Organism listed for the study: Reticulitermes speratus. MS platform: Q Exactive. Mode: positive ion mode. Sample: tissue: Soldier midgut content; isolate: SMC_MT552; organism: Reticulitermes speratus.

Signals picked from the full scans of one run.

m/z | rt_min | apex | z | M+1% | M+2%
814.527 | 37.14 | 8.4e4 | - | - | -
770.533 | 37.14 | 8.1e4 | 1 | 36 | -
548.540 | 37.14 | 6.4e4 | - | - | -
836.510 | 37.14 | 5.8e4 | - | - | -
738.542 | 37.14 | 4.0e4 | 1 | 74 | -
562.520 | 37.14 | 3.4e4 | - | - | -
786.494 | 37.14 | 3.4e4 | - | - | -
318.908 | 37.14 | 2.4e4 | - | - | -
588.533 | 37.18 | 1.1e5 | - | - | -
650.536 | 37.18 | 8.8e4 | - | - | -
838.632 | 37.18 | 4.9e4 | - | - | -
589.556 | 37.18 | 4.6e4 | - | - | -
549.543 | 37.18 | 3.7e4 | - | - | -
364.986 | 37.18 | 3.5e4 | - | - | -
555.353 | 37.18 | 2.5e4 | - | - | -
728.604 | 37.18 | 2.5e4 | - | - | -
819.594 | 37.18 | 2.2e4 | - | - | -
572.525 | 37.21 | 9.4e4 | 1 | 38 | -
577.481 | 37.21 | 7.1e4 | - | - | -
756.591 | 37.21 | 6.9e4 | - | - | -
1492.133 | 37.21 | 6.4e4 | 1 | 104 | -
700.551 | 37.21 | 5.3e4 | - | - | -
757.540 | 37.21 | 4.9e4 | - | - | -
239.128 | 37.21 | 3.4e4 | - | - | -
230.124 | 37.21 | 3.1e4 | - | - | -
571.280 | 37.21 | 2.8e4 | - | - | -
762.627 | 37.21 | 2.6e4 | - | - | -
357.236 | 37.21 | 2.5e4 | - | - | -
313.143 | 37.21 | 2.4e4 | - | - | -
845.490 | 37.25 | 1.2e5 | - | - | -
766.045 | 37.25 | 7.4e4 | - | - | -
890.465 | 37.25 | 5.5e4 | - | - | -
859.539 | 37.25 | 5.1e4 | - | - | -
927.527 | 37.25 | 5.0e4 | 1 | 76 | -
697.228 | 37.25 | 4.9e4 | - | - | -
936.466 | 37.25 | 3.5e4 | - | - | -
754.515 | 37.25 | 3.3e4 | - | - | -
882.494 | 37.25 | 3.2e4 | - | - | -
906.436 | 37.25 | 3.1e4 | - | - | -
447.230 | 37.25 | 2.2e4 | - | - | -
802.490 | 37.29 | 8.1e4 | 1 | 54 | -
552.514 | 37.29 | 7.8e4 | - | - | -
773.655 | 37.29 | 6.4e4 | - | - | -
313.273 | 37.29 | 5.8e4 | - | - | -
560.541 | 37.29 | 5.1e4 | - | - | -
874.496 | 37.29 | 4.9e4 | 1 | 63 | -
943.500 | 37.29 | 3.8e4 | 1 | 78 | -
304.263 | 37.29 | 3.6e4 | - | - | -
608.599 | 37.29 | 3.5e4 | - | - | -
858.521 | 37.29 | 3.1e4 | - | - | -
850.494 | 37.29 | 2.9e4 | - | - | -
357.927 | 37.29 | 2.7e4 | - | - | -
304.189 | 37.29 | 2.6e4 | - | - | -
241.122 | 37.29 | 2.2e4 | - | - | -
804.639 | 37.33 | 6.5e4 | - | - | -
658.511 | 37.33 | 3.4e4 | - | - | -
524.540 | 37.33 | 2.3e4 | - | - | -
411.251 | 37.33 | 2.2e4 | - | - | -
575.503 | 37.36 | 4.9e4 | - | - | -
1222.345 | 37.36 | 4.5e4 | - | - | -
627.497 | 37.36 | 2.9e4 | - | - | -
236.113 | 37.36 | 2.1e4 | - | - | -
810.542 | 37.40 | 3.7e4 | - | - | -
304.234 | 37.40 | 3.4e4 | - | - | -
304.266 | 37.43 | 6.6e4 | - | - | -
798.638 | 37.43 | 3.2e4 | - | - | -
563.504 | 37.43 | 2.9e4 | - | - | -
299.258 | 37.43 | 2.2e4 | - | - | -
930.720 | 37.46 | 4.1e4 | - | - | -
555.855 | 37.46 | 3.5e4 | - | - | -
674.645 | 37.46 | 3.2e4 | - | - | -
790.560 | 37.49 | 6.9e4 | - | - | -
675.648 | 37.49 | 2.5e4 | - | - | -
373.901 | 37.49 | 2.4e4 | - | - | -
281.247 | 37.49 | 2.2e4 | - | - | -
676.551 | 37.53 | 1.1e5 | 1 | 33 | -
339.289 | 37.53 | 8.6e4 | 1 | 29 | -
734.569 | 37.53 | 4.2e4 | - | - | -
697.481 | 37.53 | 3.8e4 | - | - | -
583.449 | 37.53 | 2.9e4 | - | - | -
794.325 | 37.53 | 2.8e4 | - | - | -
287.089 | 37.53 | 2.7e4 | - | - | -
428.382 | 37.53 | 2.6e4 | - | - | -
281.100 | 37.53 | 2.4e4 | - | - | -
664.588 | 37.56 | 8.9e4 | 1 | 59 | -
619.529 | 37.56 | 8.1e4 | - | - | -
593.455 | 37.56 | 7.7e4 | 1 | 52 | -
572.525 | 37.56 | 7.4e4 | - | - | -
337.273 | 37.56 | 6.7e4 | - | - | -
562.520 | 37.56 | 5.4e4 | - | - | -
703.482 | 37.56 | 4.7e4 | - | - | -
725.473 | 37.56 | 4.4e4 | - | - | -
577.480 | 37.56 | 4.0e4 | - | - | -
701.493 | 37.56 | 3.8e4 | - | - | -
563.523 | 37.56 | 3.3e4 | - | - | -
709.500 | 37.56 | 3.2e4 | - | - | -
342.962 | 37.56 | 3.1e4 | - | - | -
718.448 | 37.56 | 2.8e4 | - | - | -
650.572 | 37.56 | 2.5e4 | - | - | -
771.470 | 37.56 | 2.3e4 | - | - | -
